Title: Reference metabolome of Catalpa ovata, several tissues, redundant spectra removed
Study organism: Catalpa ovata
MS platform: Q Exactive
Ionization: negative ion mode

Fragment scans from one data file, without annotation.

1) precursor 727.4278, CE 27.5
M/Z, rel_int [%]
59.013, 34
61.987, 60
71.013, 9
71.049, 3
85.028, 2
89.023, 8
101.023, 6
113.023, 5
119.034, 4
179.055, 4
209.118, 4
425.343, 6
441.338, 2
443.353, 21
444.354, 3
487.343, 12
488.347, 2
505.354, 100
506.357, 17

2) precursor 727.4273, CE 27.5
M/Z, rel_int [%]
58.005, 7
59.013, 62
61.987, 88
71.013, 27
72.992, 6
89.023, 30
101.023, 17
113.023, 15
119.034, 15
161.024, 6
161.044, 6
179.055, 16
411.325, 9
441.337, 47
442.341, 9
443.353, 45
444.357, 6
487.343, 47
488.345, 6
505.353, 100
506.357, 18
547.362, 9

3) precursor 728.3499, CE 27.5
M/Z, rel_int [%]
61.987, 100

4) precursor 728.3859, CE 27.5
M/Z, rel_int [%]
61.987, 100

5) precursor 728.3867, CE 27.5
M/Z, rel_int [%]
61.987, 100
504.341, 2
505.344, 3
506.347, 2

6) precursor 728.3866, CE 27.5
M/Z, rel_int [%]
59.013, 3
61.987, 100
505.352, 3
506.356, 5

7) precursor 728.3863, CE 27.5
M/Z, rel_int [%]
61.987, 100

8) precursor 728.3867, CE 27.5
M/Z, rel_int [%]
59.012, 2
61.987, 100
137.023, 4
505.343, 2
506.347, 2

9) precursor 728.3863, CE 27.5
M/Z, rel_int [%]
59.012, 3
61.987, 100
504.341, 3
505.344, 3
506.347, 3

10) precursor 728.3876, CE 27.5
M/Z, rel_int [%]
59.013, 3
61.987, 100
505.345, 3
506.345, 2

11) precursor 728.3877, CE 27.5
M/Z, rel_int [%]
61.987, 100

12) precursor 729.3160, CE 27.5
M/Z, rel_int [%]
59.012, 3
61.987, 10
71.013, 11
78.985, 6
79.956, 15
80.964, 91
85.028, 6
87.008, 4
94.980, 19
106.980, 4
122.975, 3
125.023, 4
134.975, 6
148.990, 8
152.986, 7
164.986, 14
179.034, 3
206.996, 4
223.133, 3
225.007, 22
505.175, 4
729.316, 100

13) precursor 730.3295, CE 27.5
M/Z, rel_int [%]
61.987, 100

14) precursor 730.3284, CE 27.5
M/Z, rel_int [%]
61.987, 100

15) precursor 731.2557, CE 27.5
M/Z, rel_int [%]
59.013, 4
61.987, 8
71.013, 6
85.028, 7
113.023, 10
133.028, 39
134.037, 13
135.044, 19
137.023, 5
161.023, 100
162.027, 6
173.060, 4
175.039, 3
178.026, 10
179.034, 28
193.050, 18
201.055, 15
202.062, 5
229.086, 3
325.093, 3
485.130, 3
731.255, 37

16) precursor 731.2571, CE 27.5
M/Z, rel_int [%]
59.013, 100
61.987, 2
496.139, 3
539.155, 6
553.171, 7
554.174, 2
585.199, 4
597.199, 2
598.207, 6
599.208, 2
630.193, 5
671.236, 17
672.235, 4
731.257, 78

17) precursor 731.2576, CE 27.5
M/Z, rel_int [%]
59.013, 100
496.139, 4
539.158, 4
553.173, 7
554.179, 3
585.199, 3
597.202, 3
598.206, 11
599.211, 2
616.178, 2
630.197, 8
631.199, 2
671.236, 15
672.237, 5
731.257, 75

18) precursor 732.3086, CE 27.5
M/Z, rel_int [%]
61.987, 100

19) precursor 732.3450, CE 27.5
M/Z, rel_int [%]
61.987, 100

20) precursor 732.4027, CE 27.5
M/Z, rel_int [%]
61.987, 100
113.023, 2
351.057, 4

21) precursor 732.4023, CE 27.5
M/Z, rel_int [%]
61.987, 100
71.012, 2
161.023, 2

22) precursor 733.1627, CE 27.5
M/Z, rel_int [%]
59.012, 14
71.013, 26
72.992, 18
75.007, 11
83.013, 7
85.028, 24
87.007, 6
95.013, 6
99.008, 10
101.023, 5
103.003, 5
107.013, 5
113.023, 37
151.003, 13
161.024, 7
175.024, 7
193.035, 17
351.057, 100
352.061, 8
381.098, 49
382.101, 5
733.163, 8

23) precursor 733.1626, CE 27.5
M/Z, rel_int [%]
59.013, 37
71.013, 40
72.992, 19
73.028, 10
75.007, 11
83.013, 8
85.028, 30
87.008, 9
99.007, 10
101.023, 14
107.013, 8
113.023, 39
151.003, 17
161.024, 12
179.034, 9
193.035, 17
201.091, 19
229.086, 13
351.057, 100
363.087, 14
381.098, 64
382.102, 10

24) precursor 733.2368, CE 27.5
M/Z, rel_int [%]
59.013, 8
455.173, 10
457.189, 13
473.183, 14
474.158, 5
485.183, 5
496.138, 9
497.150, 5
511.159, 12
512.132, 23
513.138, 8
526.150, 16
527.155, 15
528.163, 6
583.185, 9
599.218, 10
614.202, 100
615.207, 50
616.214, 6
646.191, 14
647.198, 4
673.213, 5

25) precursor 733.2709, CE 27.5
M/Z, rel_int [%]
59.013, 30
61.987, 77
71.013, 50
72.992, 21
85.028, 45
95.013, 13
113.023, 73
132.021, 26
134.036, 46
160.016, 100
161.024, 37
175.039, 77
187.076, 20
193.050, 38
202.063, 26
231.102, 26
249.114, 14
284.033, 66
351.057, 73
487.343, 23
557.224, 64
733.271, 100

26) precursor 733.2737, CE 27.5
M/Z, rel_int [%]
59.013, 100
512.168, 2
600.223, 29
601.225, 9
632.214, 6
733.272, 24

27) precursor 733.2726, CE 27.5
M/Z, rel_int [%]
59.012, 4
61.987, 100
71.013, 4
80.964, 7
133.029, 13
134.037, 4
135.044, 6
137.024, 4
160.016, 2
161.024, 16
178.026, 3
179.034, 8
209.118, 4
225.006, 2
431.135, 3
576.184, 22
577.188, 4
733.273, 9

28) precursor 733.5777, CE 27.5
M/Z, rel_int [%]
59.012, 8
73.955, 2
78.958, 5
83.085, 2
113.153, 2
142.981, 3
152.995, 4
255.234, 4
277.216, 4
455.353, 100
456.355, 19
480.282, 2
610.414, 2
702.211, 3

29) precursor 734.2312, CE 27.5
M/Z, rel_int [%]
59.013, 8
61.987, 100
223.133, 8
291.197, 5
293.212, 3

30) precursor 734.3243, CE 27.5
M/Z, rel_int [%]
61.987, 100

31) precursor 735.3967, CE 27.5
M/Z, rel_int [%]
59.013, 31
61.987, 62
71.013, 23
101.023, 19
109.065, 50
111.044, 13
163.112, 27
207.102, 100
209.118, 27
223.097, 27
225.113, 50
253.093, 21
277.181, 16
291.197, 64
293.213, 31
329.237, 12
461.205, 17
481.296, 24
499.309, 13
717.385, 59
718.386, 15
735.395, 43

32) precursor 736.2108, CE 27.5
M/Z, rel_int [%]
61.987, 100
614.202, 4
615.205, 2
616.203, 2
617.204, 7
618.206, 3

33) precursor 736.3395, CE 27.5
M/Z, rel_int [%]
61.987, 100

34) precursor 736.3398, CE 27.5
M/Z, rel_int [%]
61.987, 100

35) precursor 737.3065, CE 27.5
M/Z, rel_int [%]
59.012, 4
61.987, 17
71.012, 9
78.985, 5
79.956, 13
80.964, 66
85.028, 5
87.008, 4
94.980, 16
101.023, 4
106.980, 4
122.975, 3
125.023, 3
134.975, 5
148.990, 7
152.985, 5
161.024, 4
164.985, 12
209.118, 8
225.007, 23
509.171, 4
737.306, 100

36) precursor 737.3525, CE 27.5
M/Z, rel_int [%]
59.013, 25
61.987, 100
71.012, 11
78.958, 9
87.008, 5
88.987, 12
101.023, 8
113.023, 8
135.044, 11
161.024, 16
179.034, 12
197.117, 45
209.118, 55
223.133, 20
227.128, 10
253.092, 9
291.196, 10
293.210, 6
309.206, 5
433.206, 6
445.205, 5
737.349, 20

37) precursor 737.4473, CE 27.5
M/Z, rel_int [%]
59.012, 7
61.987, 4
71.013, 4
89.023, 3
101.023, 3
113.023, 2
167.107, 3
179.144, 3
195.138, 21
197.118, 3
205.123, 9
223.134, 83
224.137, 5
235.082, 3
253.093, 17
277.217, 18
293.212, 3
295.228, 100
296.231, 8
459.223, 9
501.363, 2

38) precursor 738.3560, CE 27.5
M/Z, rel_int [%]
61.987, 100

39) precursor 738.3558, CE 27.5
M/Z, rel_int [%]
61.987, 100
209.118, 7
293.212, 4

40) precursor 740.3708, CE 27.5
M/Z, rel_int [%]
59.013, 40
61.987, 24
71.013, 23
85.028, 10
101.023, 11
102.055, 23
113.023, 10
117.034, 10
128.034, 48
137.023, 8
145.029, 43
146.032, 14
146.045, 8
161.024, 9
287.223, 10
449.276, 18
457.332, 74
517.244, 12
518.249, 33
519.332, 34
611.329, 11
740.372, 100

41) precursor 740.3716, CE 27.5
M/Z, rel_int [%]
61.987, 100
209.118, 3
295.228, 3

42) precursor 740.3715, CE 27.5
M/Z, rel_int [%]
61.987, 100

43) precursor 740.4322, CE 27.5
M/Z, rel_int [%]
59.012, 5
61.987, 65
63.991, 4
71.013, 5
83.049, 5
89.023, 2
101.023, 4
163.112, 4
165.128, 2
195.138, 4
209.118, 100
210.121, 43
223.133, 3
227.128, 12
228.132, 5
235.082, 3
253.093, 15
254.096, 5
275.202, 4
276.205, 3
293.212, 48
294.216, 36

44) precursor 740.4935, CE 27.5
M/Z, rel_int [%]
61.987, 100

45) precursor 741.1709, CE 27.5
M/Z, rel_int [%]
59.013, 13
71.013, 14
85.028, 10
89.023, 6
93.034, 5
101.024, 6
113.023, 19
133.029, 30
134.036, 7
135.044, 100
137.023, 7
161.024, 71
167.016, 4
179.034, 98
180.037, 5
519.334, 18
561.258, 5
623.198, 25
653.155, 6
655.173, 22
697.180, 10
741.163, 15

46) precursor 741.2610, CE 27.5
M/Z, rel_int [%]
51.944, 2
59.012, 14
71.013, 17
73.028, 4
83.012, 3
85.028, 9
89.023, 6
93.033, 6
101.023, 7
108.021, 59
109.028, 21
113.023, 11
135.044, 3
137.023, 5
138.008, 3
151.039, 4
152.011, 65
153.019, 25
161.023, 7
179.034, 4
315.071, 10
741.262, 100

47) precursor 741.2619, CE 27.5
M/Z, rel_int [%]
59.013, 18
61.987, 8
71.013, 13
85.028, 4
89.023, 9
101.023, 7
108.021, 23
113.023, 5
119.034, 4
123.044, 11
152.011, 53
161.023, 5
167.034, 100
168.038, 4
187.112, 6
205.123, 3
393.156, 6
489.323, 6
519.332, 12
561.198, 12
573.219, 4
741.258, 20

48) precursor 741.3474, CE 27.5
M/Z, rel_int [%]
59.012, 6
61.987, 27
71.012, 3
72.992, 2
75.007, 3
88.987, 4
89.023, 4
145.029, 2
163.112, 2
171.101, 2
179.034, 4
209.118, 100
210.121, 4
227.128, 24
235.081, 2
253.092, 6
445.207, 10
626.721, 2
637.321, 2
741.349, 18

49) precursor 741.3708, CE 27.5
M/Z, rel_int [%]
59.013, 38
61.987, 11
71.013, 12
83.049, 9
85.028, 18
101.023, 9
169.123, 43
171.102, 22
177.128, 8
195.138, 14
197.118, 9
205.123, 8
209.117, 11
221.118, 66
223.134, 100
224.137, 8
239.129, 48
253.092, 18
293.213, 10
475.217, 8
663.338, 12
681.347, 8

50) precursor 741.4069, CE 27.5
M/Z, rel_int [%]
59.013, 13
61.987, 5
71.013, 5
89.023, 3
97.065, 6
101.023, 6
111.080, 5
151.112, 15
169.123, 76
170.126, 4
171.102, 3
197.118, 18
209.118, 9
213.113, 9
227.129, 4
253.092, 5
291.198, 6
295.228, 4
309.208, 9
449.203, 5
505.256, 3
741.407, 100

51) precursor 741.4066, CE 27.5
M/Z, rel_int [%]
57.033, 3
59.013, 12
61.987, 5
71.013, 9
88.987, 5
89.023, 4
97.065, 6
101.023, 5
111.080, 3
151.112, 19
169.123, 75
170.126, 4
171.101, 3
197.118, 17
209.117, 6
213.113, 12
227.128, 4
253.092, 4
291.196, 8
309.207, 7
449.202, 5
741.406, 100

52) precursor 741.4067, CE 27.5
M/Z, rel_int [%]
59.013, 25
61.987, 8
71.012, 5
71.049, 12
75.007, 30
89.023, 4
101.023, 4
113.023, 3
119.034, 3
145.029, 3
385.276, 4
425.307, 6
437.306, 6
457.332, 100
458.336, 17
459.312, 2
489.322, 8
501.324, 5
519.333, 32
520.336, 7
561.342, 5

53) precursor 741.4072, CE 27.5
M/Z, rel_int [%]
59.013, 36
61.987, 12
71.013, 17
71.049, 7
73.028, 3
85.028, 4
89.023, 19
101.023, 11
113.023, 8
119.034, 9
161.024, 4
161.044, 3
179.055, 10
385.275, 7
405.265, 4
425.307, 3
439.322, 4
457.332, 9
501.321, 8
519.333, 100
520.336, 19
561.342, 2

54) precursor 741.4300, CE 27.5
M/Z, rel_int [%]
59.012, 32
61.987, 14
71.013, 27
78.958, 71
89.023, 22
96.968, 7
101.023, 20
113.023, 10
125.023, 10
125.096, 7
152.995, 38
235.081, 10
277.218, 8
283.264, 79
295.228, 12
397.135, 100
398.137, 8
415.145, 30
431.219, 9
445.200, 8
447.216, 9
741.439, 34

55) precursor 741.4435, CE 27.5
M/Z, rel_int [%]
59.013, 5
61.987, 36
71.013, 4
83.049, 4
89.023, 2
101.023, 3
113.023, 2
163.112, 3
195.138, 13
209.118, 84
210.121, 7
227.128, 12
253.093, 17
277.217, 15
293.212, 2
294.216, 2
295.228, 100
296.231, 11

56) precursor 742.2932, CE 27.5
M/Z, rel_int [%]
59.013, 4
61.987, 100
75.007, 2
117.034, 2
145.029, 13
163.039, 4
519.332, 2
520.336, 4
679.297, 18
680.300, 3

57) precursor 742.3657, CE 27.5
M/Z, rel_int [%]
59.013, 3
61.987, 100
75.007, 8
521.348, 3
679.370, 8

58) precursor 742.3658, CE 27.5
M/Z, rel_int [%]
61.987, 100
75.007, 2
679.370, 8

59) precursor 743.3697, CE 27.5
M/Z, rel_int [%]
60.992, 17
61.987, 24
88.003, 3
88.987, 100
89.023, 11

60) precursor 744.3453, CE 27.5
M/Z, rel_int [%]
61.987, 100

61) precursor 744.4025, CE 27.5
M/Z, rel_int [%]
61.987, 100

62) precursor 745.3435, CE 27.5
M/Z, rel_int [%]
61.987, 4
71.013, 4
113.023, 2
121.028, 4
122.036, 2
136.016, 30
137.024, 5
151.003, 16
151.039, 40
161.045, 2
166.026, 45
167.031, 3
177.018, 2
181.050, 47
182.053, 2
183.138, 3
195.138, 3
213.149, 33
357.098, 8
372.121, 8
387.145, 100
388.148, 12

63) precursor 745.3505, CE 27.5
M/Z, rel_int [%]
57.033, 3
59.013, 43
61.987, 15
71.013, 41
73.028, 9
83.013, 6
85.028, 18
89.023, 16
95.013, 4
99.008, 4
101.023, 28
113.023, 18
119.034, 4
137.023, 5
161.024, 4
161.044, 4
179.035, 4
195.066, 5
403.233, 4
565.287, 100
566.290, 16
745.351, 73
